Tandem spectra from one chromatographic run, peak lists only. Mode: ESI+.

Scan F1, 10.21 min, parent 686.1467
99.0858[36] 115.0811[38] 117.0958[100] 157.1269[41] 175.1373[66] 233.1788[35] 389.2532[45] 439.2819[34]
447.2951[71] 449.2738[43] 505.3379[54] 563.3784[46] 621.4196[48] 679.4619[55] 681.4417[41] 682.7904[51]
683.1278[64] 683.4560[38]

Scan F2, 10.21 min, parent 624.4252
117.0961[4] 175.1372[3] 375.2379[3] 380.2493[2] 389.2534[6] 402.2627[3] 431.2826[3] 433.2791[5]
447.2957[7] 460.3039[4] 489.3224[3] 491.3214[4] 505.3369[5] 549.3629[3] 563.3769[4] 607.4030[4]
621.4199[6] 624.4257[100]

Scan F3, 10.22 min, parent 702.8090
117.0958[7] 175.1375[6] 374.2315[4] 389.2532[8] 403.2516[5] 409.2681[5] 432.2733[5] 438.2909[5]
447.2946[10] 461.2952[6] 490.3142[7] 505.3369[7] 519.3345[6] 563.3778[8] 621.4182[8] 667.4253[5]
679.4619[7] 702.8095[100]

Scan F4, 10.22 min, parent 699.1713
117.0964[40] 133.0905[20] 175.1372[31] 389.2534[35] 403.2542[21] 432.2726[25] 447.2941[37] 461.2942[22]
490.3156[26] 505.3361[29] 548.3571[20] 563.3783[26] 621.4184[32] 667.4255[22] 679.4626[33] 696.7980[91]
697.1310[100] 697.4661[74]

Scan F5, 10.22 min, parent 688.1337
117.0963[8] 175.1376[6] 381.2389[4] 389.2542[6] 391.2321[4] 409.2707[5] 410.2597[5] 439.2814[7]
447.2952[9] 468.3014[6] 497.3231[5] 505.3361[6] 526.3441[4] 563.3780[6] 621.4225[6] 679.4631[7]
681.4408[5] 688.1343[100]

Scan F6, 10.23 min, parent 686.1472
117.0963[100] 157.1271[47] 175.1372[66] 389.2538[62] 391.2335[44] 410.2596[44] 447.2943[92] 497.3231[46]
505.3350[68] 563.3767[61] 565.3597[44] 621.4166[64] 623.4009[45] 679.4590[67] 681.4426[54] 682.4504[44]
682.7921[48] 683.1248[43]

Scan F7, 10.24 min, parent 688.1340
117.0964[8] 175.1368[5] 381.2394[5] 389.2536[7] 409.2676[5] 410.2600[5] 438.2883[5] 439.2817[6]
447.2948[10] 468.3018[7] 497.3242[5] 505.3371[7] 526.3437[5] 563.3775[7] 621.4211[6] 679.4626[7]
681.4389[5] 688.1340[100]

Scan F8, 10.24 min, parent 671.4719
117.0962[100] 157.1272[52] 175.1376[82] 233.1787[60] 389.2532[70] 405.2493[56] 446.2893[50] 447.2943[98]
463.2885[59] 505.3362[98] 521.3305[47] 563.3776[79] 579.3719[51] 621.4175[69] 637.4154[56] 668.1150[61]
668.4517[90] 668.7861[47]

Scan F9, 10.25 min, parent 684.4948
117.0962[57] 175.1371[37] 389.2533[40] 409.2698[30] 410.2606[26] 439.2813[33] 447.2953[56] 449.2760[26]
468.3004[30] 497.3226[31] 505.3358[47] 563.3768[40] 621.4200[41] 679.4622[47] 681.4447[41] 682.1221[84]
682.4543[100] 682.7897[61]

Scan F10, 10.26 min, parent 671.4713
117.0958[90] 157.1269[46] 175.1372[69] 233.1770[47] 388.2453[41] 389.2525[68] 405.2468[46] 417.2671[45]
446.2879[50] 447.2954[100] 463.2896[42] 475.3081[48] 505.3342[78] 521.3310[50] 563.3769[69] 579.3714[42]
621.4167[78] 637.4133[60]

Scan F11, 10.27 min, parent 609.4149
117.0963[4] 175.1372[3] 313.2014[2] 331.2111[3] 351.2271[2] 380.2487[3] 389.2521[7] 409.2704[3]
409.7715[2] 438.2907[4] 447.2943[9] 448.2972[2] 467.3109[4] 467.8112[2] 496.3310[2] 505.3362[8]
563.3766[6] 609.4152[100]

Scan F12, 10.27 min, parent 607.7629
117.0962[37] 175.1372[31] 313.2010[25] 331.2102[22] 371.2440[20] 380.2489[40] 389.2516[76] 409.2695[34]
438.2900[44] 438.7923[20] 447.2939[100] 448.2963[23] 467.3103[29] 496.3337[28] 505.3364[79] 506.3408[21]
563.3770[73] 564.3820[20]

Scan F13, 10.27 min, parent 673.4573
117.0961[8] 175.1368[5] 380.2485[5] 389.2527[8] 405.2475[5] 409.2706[5] 417.2657[6] 438.2897[6]
446.2864[7] 447.2943[10] 463.2897[5] 475.3080[6] 504.3294[5] 505.3354[8] 563.3771[8] 621.4198[7]
637.4149[5] 673.4570[100]

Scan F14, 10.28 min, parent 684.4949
117.0958[35] 175.1370[28] 389.2533[33] 391.2326[25] 409.2694[27] 438.2873[24] 439.2796[26] 447.2945[43]
468.3020[27] 497.3232[24] 505.3339[37] 563.3763[35] 621.4179[35] 679.4621[36] 681.4421[32] 682.1196[77]
682.4534[100] 682.7899[61]

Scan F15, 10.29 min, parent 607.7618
117.0957[51] 175.1364[25] 313.2006[33] 331.2122[25] 371.2419[22] 380.2488[37] 389.2524[72] 409.2691[43]
438.2892[45] 438.7938[23] 447.2937[100] 448.2963[22] 467.3111[34] 496.3313[27] 505.3355[78] 506.3381[22]
563.3758[70] 564.3809[21]

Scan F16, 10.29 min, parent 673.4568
117.0959[7] 175.1367[5] 388.2448[5] 389.2517[8] 405.2479[5] 409.2693[5] 417.2676[6] 438.2909[4]
446.2864[7] 447.2940[11] 463.2880[5] 475.3070[6] 504.3286[6] 505.3350[9] 563.3765[8] 621.4181[8]
637.4143[5] 673.4568[100]

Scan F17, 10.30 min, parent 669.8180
117.0958[86] 175.1373[64] 389.2525[80] 405.2478[53] 409.2685[53] 417.2657[51] 438.2893[50] 446.2886[54]
447.2947[100] 463.2876[53] 475.3072[49] 504.3282[44] 505.3346[90] 521.3302[45] 563.3772[71] 579.3729[45]
621.4211[81] 637.4124[58]

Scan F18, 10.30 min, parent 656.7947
117.0957[79] 175.1372[58] 233.1781[41] 361.2226[49] 389.2539[67] 419.2632[58] 424.2740[45] 447.2939[100]
453.2974[49] 477.3033[59] 505.3340[81] 535.3445[50] 563.3758[72] 593.3876[58] 621.4177[77] 651.4282[69]
653.4396[46] 653.7753[45]

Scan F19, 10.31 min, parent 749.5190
99.0856[51] 115.0798[30] 117.0960[100] 133.0906[38] 157.1265[41] 175.1367[79] 233.1779[38] 389.2477[42]
447.2907[57] 505.3300[67] 563.3716[44] 621.4167[47] 679.4559[47] 697.4374[29] 737.5021[37] 745.8268[49]
746.1625[75] 746.4993[50]

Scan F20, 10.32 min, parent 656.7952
117.0958[68] 157.1269[37] 175.1370[57] 361.2224[42] 389.2533[66] 395.2538[39] 419.2635[61] 424.2741[47]
447.2946[100] 453.2954[46] 477.3062[57] 482.3167[40] 505.3362[72] 535.3458[50] 563.3782[68] 593.3898[49]
621.4193[75] 651.4290[64]

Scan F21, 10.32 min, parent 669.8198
117.0962[72] 175.1371[50] 389.2518[67] 405.2478[44] 417.2672[47] 438.2913[43] 446.2864[44] 447.2935[100]
463.2889[45] 475.3087[42] 505.3357[70] 563.3790[60] 579.3732[42] 621.4200[64] 637.4144[47] 667.4435[70]
667.7790[77] 668.1157[54]

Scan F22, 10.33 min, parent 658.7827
117.0956[7] 175.1373[6] 380.2501[5] 389.2536[7] 395.2534[6] 409.2704[6] 419.2629[7] 424.2752[7]
438.2901[5] 447.2939[10] 453.2944[7] 477.3052[5] 482.3173[5] 505.3351[8] 563.3759[7] 621.4185[8]
651.4297[7] 658.7825[100]

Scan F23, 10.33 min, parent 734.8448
99.0857[50] 115.0802[42] 117.0961[100] 133.0909[37] 157.1268[55] 175.1373[88] 233.1789[46] 389.2531[32]
447.2946[45] 505.3364[43] 563.3787[45] 621.4182[38] 679.4598[44] 711.4540[31] 731.1532[42] 731.4893[63]
731.8245[70] 732.1596[42]

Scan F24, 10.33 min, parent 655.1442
117.0962[73] 175.1371[53] 389.2521[81] 395.2538[47] 409.2697[45] 419.2631[65] 424.2761[60] 438.2909[44]
447.2942[100] 453.2952[59] 477.3053[51] 482.3186[54] 505.3369[80] 535.3453[52] 563.3780[79] 593.3868[57]
621.4191[72] 651.4286[69]

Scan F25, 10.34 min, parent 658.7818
117.0959[6] 175.1370[5] 389.2530[8] 395.2534[6] 409.2703[5] 419.2635[6] 424.2744[7] 438.2891[5]
447.2948[10] 453.2953[6] 477.3051[5] 482.3174[5] 505.3360[8] 563.3767[6] 593.3878[5] 621.4180[7]
651.4307[6] 658.7819[100]

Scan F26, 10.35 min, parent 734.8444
99.0857[40] 115.0801[41] 117.0955[100] 133.0911[36] 157.1272[43] 175.1377[75] 233.1788[38] 389.2531[43]
447.2946[48] 505.3346[43] 563.3776[40] 621.4189[39] 653.4094[36] 679.4596[45] 711.4512[36] 731.1519[41]
731.4870[77] 731.8253[50]

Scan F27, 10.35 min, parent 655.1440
117.0959[83] 175.1375[65] 361.2227[48] 389.2516[75] 395.2528[49] 409.2696[51] 419.2628[77] 424.2745[66]
438.2902[52] 447.2945[100] 453.2952[67] 477.3037[59] 482.3163[66] 505.3365[89] 563.3769[84] 593.3889[62]
621.4188[88] 651.4304[76]

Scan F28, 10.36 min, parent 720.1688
87.0502[30] 99.0852[44] 117.0955[100] 133.0902[36] 157.1270[44] 175.1371[79] 233.1779[39] 389.2531[32]
432.2722[31] 447.2931[35] 505.3384[46] 563.3793[35] 679.4603[30] 709.4715[30] 716.4804[34] 716.8113[70]
717.1479[73] 717.4858[52]

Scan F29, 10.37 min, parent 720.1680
99.0854[44] 115.0805[39] 117.0957[100] 133.0908[38] 157.1259[41] 175.1368[85] 233.1784[45] 389.2531[47]
447.2939[55] 505.3338[58] 519.3334[38] 563.3771[50] 621.4213[49] 679.4605[45] 716.4788[47] 716.8147[67]
717.1456[59] 717.4801[38]

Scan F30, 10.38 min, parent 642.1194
117.0952[65] 175.1367[53] 375.2376[57] 389.2523[75] 402.2615[41] 431.2793[44] 433.2787[69] 447.2933[100]
460.3014[41] 489.3238[43] 491.3186[58] 505.3350[79] 549.3607[54] 563.3768[75] 607.4045[63] 621.4175[75]
638.6712[51] 639.0999[49]

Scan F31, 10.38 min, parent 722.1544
117.0961[6] 133.0899[4] 157.1265[4] 175.1371[6] 389.2519[6] 403.2510[4] 409.2678[4] 432.2731[4]
447.2936[6] 461.2925[6] 490.3148[6] 505.3335[5] 519.3333[5] 548.3558[4] 563.3755[5] 621.4194[6]
679.4575[5] 722.1556[100]

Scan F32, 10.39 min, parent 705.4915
99.0859[40] 115.0799[45] 117.0960[86] 157.1265[48] 175.1368[73] 233.1783[39] 389.2519[34] 419.2634[34]
447.2924[44] 468.3013[34] 505.3348[46] 563.3762[36] 621.4177[31] 651.4309[38] 679.4631[39] 702.1375[67]
702.4730[100] 702.8072[73]

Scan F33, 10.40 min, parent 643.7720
117.0957[5] 375.2358[3] 389.2527[5] 402.2604[4] 409.2694[3] 431.2816[4] 433.2789[4] 438.2913[3]
447.2941[7] 460.3044[4] 489.3226[4] 491.3204[4] 505.3364[6] 549.3617[3] 563.3763[5] 607.4044[4]
621.4186[5] 643.7724[100]

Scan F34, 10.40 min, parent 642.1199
117.0963[69] 175.1374[50] 375.2377[55] 389.2519[78] 402.2626[44] 409.2688[48] 431.2812[50] 433.2794[74]
438.2900[42] 447.2945[100] 460.3037[50] 489.3223[46] 491.3206[69] 505.3346[77] 549.3609[59] 563.3765[66]
607.4020[67] 621.4208[79]

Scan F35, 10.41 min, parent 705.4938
99.0861[35] 115.0807[38] 117.0958[100] 157.1269[43] 175.1366[68] 233.1778[35] 389.2544[43] 439.2810[42]
447.2946[57] 468.3016[37] 505.3346[48] 563.3788[49] 621.4199[47] 679.4604[49] 681.4410[40] 702.1401[61]
702.4707[62] 702.8076[37]

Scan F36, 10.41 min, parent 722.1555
117.0957[7] 175.1371[6] 374.2314[4] 389.2523[6] 403.2519[6] 409.2698[5] 432.2729[5] 438.2906[6]
447.2944[8] 461.2924[6] 490.3146[6] 505.3353[6] 519.3342[6] 563.3753[6] 621.4196[6] 667.4245[5]
679.4603[6] 722.1560[100]

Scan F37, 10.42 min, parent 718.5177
99.0858[23] 117.0956[52] 157.1260[25] 175.1370[37] 389.2525[33] 403.2506[25] 432.2713[27] 447.2940[43]
461.2942[29] 490.3139[30] 505.3352[38] 519.3334[24] 563.3779[36] 621.4185[32] 679.4590[35] 716.1423[85]
716.4774[100] 716.8126[63]

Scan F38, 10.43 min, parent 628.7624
117.0969[6] 175.1377[4] 313.2022[3] 331.2115[4] 371.2449[3] 380.2492[4] 389.2539[9] 409.2708[6]
438.2914[6] 447.2946[12] 467.3130[6] 496.3321[4] 505.3371[9] 525.3539[3] 563.3783[8] 621.4203[8]
622.4272[3] 628.7630[100]

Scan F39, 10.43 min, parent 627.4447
117.0962[50] 175.1371[32] 233.1789[29] 331.2130[29] 380.2487[35] 389.2538[78] 409.2697[54] 438.2894[42]
447.2941[100] 467.3112[43] 467.8151[28] 496.3317[29] 505.3374[88] 563.3774[80] 621.4199[78] 622.4219[37]
624.4238[40] 624.7621[29]

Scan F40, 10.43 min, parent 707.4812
117.0960[6] 389.2530[5] 391.2318[5] 409.2696[4] 410.2606[5] 438.2883[5] 439.2817[6] 447.2950[8]
467.3116[5] 468.3026[6] 497.3243[5] 505.3363[6] 526.3433[5] 555.3642[4] 563.3774[6] 621.4196[6]
679.4615[6] 707.4822[100]

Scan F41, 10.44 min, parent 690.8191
115.0806[48] 117.0964[86] 157.1265[46] 175.1373[80] 389.2520[68] 446.2888[48] 447.2945[81] 463.2885[51]
505.3355[72] 563.3777[61] 621.4191[62] 637.4150[47] 679.4618[64] 687.4654[83] 687.7989[100] 688.1336[56]
688.4670[62] 688.7164[46]

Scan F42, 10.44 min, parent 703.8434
117.0961[63] 175.1375[61] 389.2530[48] 409.2686[41] 410.2606[47] 438.2896[39] 439.2814[55] 447.2950[67]
468.3027[54] 497.3223[55] 505.3370[53] 563.3792[59] 621.4209[52] 679.4612[55] 681.4443[42] 701.4700[81]
701.8023[100] 702.1378[86]

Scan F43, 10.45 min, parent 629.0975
117.0959[5] 175.1373[3] 313.2020[3] 331.2117[3] 351.2277[3] 380.2490[4] 389.2534[8] 409.2700[6]
409.7711[3] 438.2915[6] 447.2958[10] 467.3110[5] 496.3338[4] 505.3362[8] 563.3784[7] 621.4196[8]
622.4240[3] 629.0975[100]

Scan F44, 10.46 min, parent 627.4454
117.0959[53] 175.1382[36] 313.2011[27] 331.2126[31] 380.2501[40] 389.2535[83] 409.2722[59] 438.2918[55]
447.2949[100] 467.3116[46] 467.8149[26] 496.3318[34] 505.3370[91] 506.3382[28] 525.3531[26] 563.3788[79]
621.4203[89] 622.4224[32]

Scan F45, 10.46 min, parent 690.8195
117.0960[100] 157.1269[46] 175.1371[86] 233.1788[52] 389.2533[73] 417.2659[46] 446.2870[55] 447.2947[93]
463.2903[46] 475.3100[46] 504.3323[45] 505.3367[83] 563.3799[73] 579.3738[52] 621.4208[69] 637.4146[51]
679.4642[67] 687.4651[46]

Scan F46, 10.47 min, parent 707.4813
117.0961[6] 175.1379[6] 389.2543[7] 409.2694[6] 410.2614[6] 438.2903[5] 439.2824[6] 447.2946[9]
467.3105[5] 468.3010[6] 497.3238[6] 505.3359[8] 526.3452[5] 563.3788[7] 621.4203[6] 679.4615[7]
681.4444[6] 707.4820[100]

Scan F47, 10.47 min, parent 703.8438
117.0962[60] 175.1378[45] 389.2537[48] 409.2694[37] 438.2909[34] 439.2810[42] 447.2953[58] 449.2734[34]
468.3035[46] 497.3221[47] 505.3368[52] 563.3771[42] 621.4191[51] 679.4630[46] 681.4425[38] 701.4696[80]
701.8038[100] 702.1386[68]

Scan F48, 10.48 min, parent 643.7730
117.0965[4] 375.2381[3] 389.2539[5] 402.2638[4] 409.2701[4] 431.2808[4] 433.2791[4] 447.2964[6]
489.3230[3] 491.3197[4] 505.3374[5] 549.3625[4] 563.3776[5] 607.4031[4] 621.4207[4] 641.9244[5]
642.1757[6] 643.7737[100]

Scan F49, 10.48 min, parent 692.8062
117.0959[6] 175.1367[5] 388.2463[5] 389.2527[6] 405.2480[5] 409.2690[5] 417.2680[6] 438.2906[5]
446.2887[5] 447.2956[9] 463.2900[4] 475.3097[6] 504.3292[5] 505.3351[7] 563.3778[6] 621.4208[6]
679.4623[6] 692.8069[100]

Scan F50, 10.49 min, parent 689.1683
117.0963[81] 175.1373[65] 388.2453[46] 389.2534[71] 405.2481[56] 409.2712[51] 417.2669[53] 438.2926[55]
446.2873[66] 447.2955[100] 463.2911[60] 475.3088[63] 504.3304[61] 505.3373[77] 563.3787[75] 621.4221[63]
679.4620[81] 687.4645[52]

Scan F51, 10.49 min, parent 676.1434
117.0962[83] 175.1380[86] 233.1787[55] 389.2537[82] 395.2548[54] 419.2636[78] 447.2949[100] 453.2962[63]
477.3075[70] 482.3168[55] 505.3378[80] 563.3774[79] 593.3911[67] 621.4215[66] 651.4308[76] 672.7880[66]
673.1226[93] 673.4581[61]

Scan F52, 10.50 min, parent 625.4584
117.0961[38] 175.1377[28] 313.2017[26] 331.2130[26] 380.2500[42] 389.2546[81] 409.2705[52] 409.7730[26]
438.2918[47] 438.7938[27] 447.2959[100] 467.3109[45] 467.8123[27] 496.3333[33] 505.3374[81] 506.3394[28]
563.3785[78] 621.4208[83]

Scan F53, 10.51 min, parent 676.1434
117.0959[89] 175.1368[58] 361.2224[47] 389.2538[74] 409.2686[48] 419.2631[66] 424.2737[61] 438.2921[51]
447.2936[100] 453.2962[55] 477.3055[66] 482.3208[51] 505.3349[74] 535.3464[56] 563.3774[78] 593.3884[58]
621.4184[82] 651.4297[64]

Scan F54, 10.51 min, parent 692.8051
117.0958[6] 388.2463[5] 389.2528[6] 405.2466[5] 409.2701[5] 417.2674[5] 438.2899[5] 446.2888[6]
447.2936[9] 463.2901[5] 467.3103[5] 475.3085[7] 504.3293[6] 505.3357[7] 563.3765[7] 621.4198[7]
679.4614[7] 692.8060[100]

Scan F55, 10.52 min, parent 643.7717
117.0959[4] 375.2384[3] 389.2525[5] 402.2609[4] 409.2699[4] 431.2829[3] 433.2807[5] 447.2925[6]
460.3032[4] 489.3216[4] 491.3212[4] 505.3361[5] 563.3774[5] 607.4023[4] 621.4199[5] 641.9239[11]
642.1751[13] 643.7728[100]

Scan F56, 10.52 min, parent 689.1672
117.0959[92] 175.1371[59] 389.2533[80] 405.2469[54] 409.2704[56] 417.2679[67] 438.2908[53] 446.2886[67]
447.2935[100] 475.3096[59] 504.3292[57] 505.3344[80] 563.3779[72] 621.4178[68] 679.4603[68] 686.7935[61]
687.1271[84] 687.4625[55]

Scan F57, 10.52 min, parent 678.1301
117.0962[7] 389.2530[8] 395.2532[7] 409.2699[6] 419.2644[6] 424.2761[7] 438.2909[6] 447.2950[9]
453.2954[8] 467.3112[5] 477.3047[6] 482.3157[8] 505.3368[9] 563.3782[7] 593.3887[6] 621.4194[7]
651.4305[7] 678.1300[100]

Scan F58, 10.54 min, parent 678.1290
117.0960[6] 389.2519[7] 395.2535[6] 409.2683[6] 419.2634[7] 424.2753[7] 438.2908[6] 447.2943[9]
453.2952[7] 467.3093[5] 477.3044[6] 482.3174[8] 505.3350[8] 511.3357[5] 563.3779[7] 621.4177[7]
651.4276[6] 678.1293[100]

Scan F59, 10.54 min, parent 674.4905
117.0958[84] 175.1367[58] 389.2524[63] 395.2540[56] 419.2626[63] 424.2742[62] 438.2898[49] 447.2939[100]
453.2955[65] 467.3112[49] 477.3053[56] 482.3171[62] 505.3356[70] 511.3366[59] 563.3773[74] 593.3875[56]
621.4195[69] 651.4272[68]

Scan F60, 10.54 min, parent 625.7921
117.0959[42] 175.1360[34] 313.2018[33] 331.2108[31] 351.2281[30] 371.2425[28] 380.2480[43] 389.2524[86]
409.2690[64] 409.7701[28] 438.2896[63] 447.2942[100] 467.3107[56] 496.3317[42] 505.3371[93] 563.3772[81]
621.4181[94] 622.4233[28]

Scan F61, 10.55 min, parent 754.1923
87.0501[31] 99.0853[33] 115.0804[42] 117.0959[100] 133.0899[41] 157.1257[44] 175.1372[65] 233.1777[41]
447.2946[43] 505.3360[38] 512.3282[34] 563.3755[45] 621.4180[31] 679.4588[42] 737.5013[49] 750.5035[48]
750.8348[65] 751.1658[48]

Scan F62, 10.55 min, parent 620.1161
117.0951[67] 175.1375[45] 233.1786[26] 331.2117[30] 351.2278[25] 371.2444[31] 380.2463[35] 389.2541[76]
409.2689[60] 438.2898[77] 447.2942[100] 448.2998[28] 467.3127[50] 496.3319[38] 505.3343[92] 525.3524[27]
563.3771[58] 564.3799[27]

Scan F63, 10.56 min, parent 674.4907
117.0959[95] 175.1367[62] 361.2215[50] 389.2529[75] 395.2540[51] 419.2632[67] 424.2743[68] 438.2914[55]
447.2941[100] 453.2957[59] 477.3057[64] 482.3172[67] 505.3346[79] 511.3372[54] 563.3762[73] 593.3881[55]
621.4188[76] 651.4308[68]

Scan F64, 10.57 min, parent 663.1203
117.0959[5] 175.1368[5] 375.2376[4] 389.2530[6] 402.2608[4] 431.2823[5] 433.2796[5] 438.2903[5]
447.2943[7] 460.3034[5] 489.3228[4] 491.3206[4] 505.3365[5] 549.3605[4] 563.3774[6] 607.4028[5]
621.4186[5] 663.1192[100]

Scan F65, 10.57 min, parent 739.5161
99.0863[39] 115.0806[37] 117.0964[100] 133.0901[37] 157.1267[55] 175.1370[89] 233.1780[55] 389.2516[42]
447.2953[51] 505.3333[43] 563.3773[36] 621.4187[42] 725.4645[37] 735.8243[55] 736.1612[74] 736.4955[88]
736.8295[45] 737.5013[54]

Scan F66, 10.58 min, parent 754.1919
99.0860[60] 115.0809[36] 117.0962[100] 157.1273[50] 175.1369[87] 233.1772[45] 389.2549[42] 447.2924[65]
483.3029[36] 505.3355[46] 512.3275[43] 563.3760[53] 621.4198[58] 679.4609[55] 737.5023[47] 750.5002[51]
750.8356[68] 751.1694[44]

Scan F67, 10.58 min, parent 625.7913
117.0955[41] 175.1372[31] 313.2011[29] 331.2108[31] 351.2281[26] 371.2436[24] 380.2490[42] 389.2531[83]
409.2681[46] 438.2903[58] 447.2948[100] 467.3112[49] 467.8139[24] 496.3306[38] 505.3369[84] 525.3524[32]
563.3768[79] 621.4193[82]

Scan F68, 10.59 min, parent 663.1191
117.0957[5] 373.2397[4] 375.2365[4] 389.2524[5] 402.2614[4] 409.2689[4] 431.2814[5] 433.2778[5]
438.2902[4] 447.2948[7] 460.3025[5] 489.3219[4] 491.3209[4] 505.3349[5] 563.3759[5] 607.4044[4]
621.4183[5] 663.1191[100]

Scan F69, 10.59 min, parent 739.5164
117.0961[100] 157.1264[63] 175.1363[67] 233.1782[53] 389.2525[49] 447.2944[61] 461.2942[46] 490.3138[44]
505.3352[49] 519.3363[39] 563.3766[44] 621.4149[49] 679.4585[54] 725.4679[41] 735.8256[53] 736.1608[77]
736.4916[71] 737.5023[56]

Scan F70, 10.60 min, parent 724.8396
87.0497[35] 99.0856[40] 117.0959[100] 157.1261[49] 175.1363[78] 233.1786[52] 389.2553[37] 419.2613[36]
447.2944[52] 497.3219[38] 505.3370[48] 621.4186[36] 679.4591[44] 709.4699[41] 721.4858[95] 721.8184[100]
722.1556[73] 722.4839[37]

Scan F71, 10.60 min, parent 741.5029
99.0860[5] 117.0962[8] 175.1370[6] 389.2522[5] 403.2513[5] 432.2731[6] 447.2939[7] 461.2946[8]
467.3111[5] 490.3132[7] 505.3339[6] 519.3353[6] 548.3545[5] 563.3754[5] 621.4184[5] 679.4610[6]
737.5018[6] 741.5032[100]

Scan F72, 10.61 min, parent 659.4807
117.0953[76] 175.1368[63] 375.2359[58] 380.2482[61] 389.2518[81] 402.2598[61] 409.2683[51] 431.2829[74]
433.2792[84] 447.2933[100] 460.3039[64] 489.3224[58] 491.3219[67] 505.3357[88] 549.3616[61] 563.3773[64]
607.4037[76] 621.4181[77]

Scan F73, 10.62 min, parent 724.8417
99.0854[44] 115.0805[43] 117.0961[100] 157.1266[61] 175.1369[80] 233.1781[45] 389.2542[55] 439.2809[48]
447.2961[69] 468.3016[43] 505.3360[48] 563.3768[50] 621.4182[49] 679.4608[53] 681.4406[49] 721.4838[70]
721.8211[73] 722.1581[41]

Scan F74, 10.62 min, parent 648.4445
117.0961[6] 175.1366[5] 313.2022[3] 371.2424[3] 380.2481[6] 389.2531[8] 409.2705[8] 438.2889[8]
438.7920[4] 447.2956[12] 467.3115[7] 496.3308[6] 505.3361[8] 525.3521[3] 563.3766[7] 621.4177[8]
622.4221[4] 648.4438[100]

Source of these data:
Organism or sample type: Mus musculus
MS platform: impact
Sample: treatment: Trypanosoma cruzi infection (CL+Luc); infection phase: post; method: LC-MS C18 positive ESI, maXis Impact; time: day 24 post-infection; health: Chagas disease (infected); extract: 50% methanol; material: feces; latitude and longitude as deposited: 32.84 N, 117.26 W
Tags: Chagas, fecal, Trypanosoma cruzi
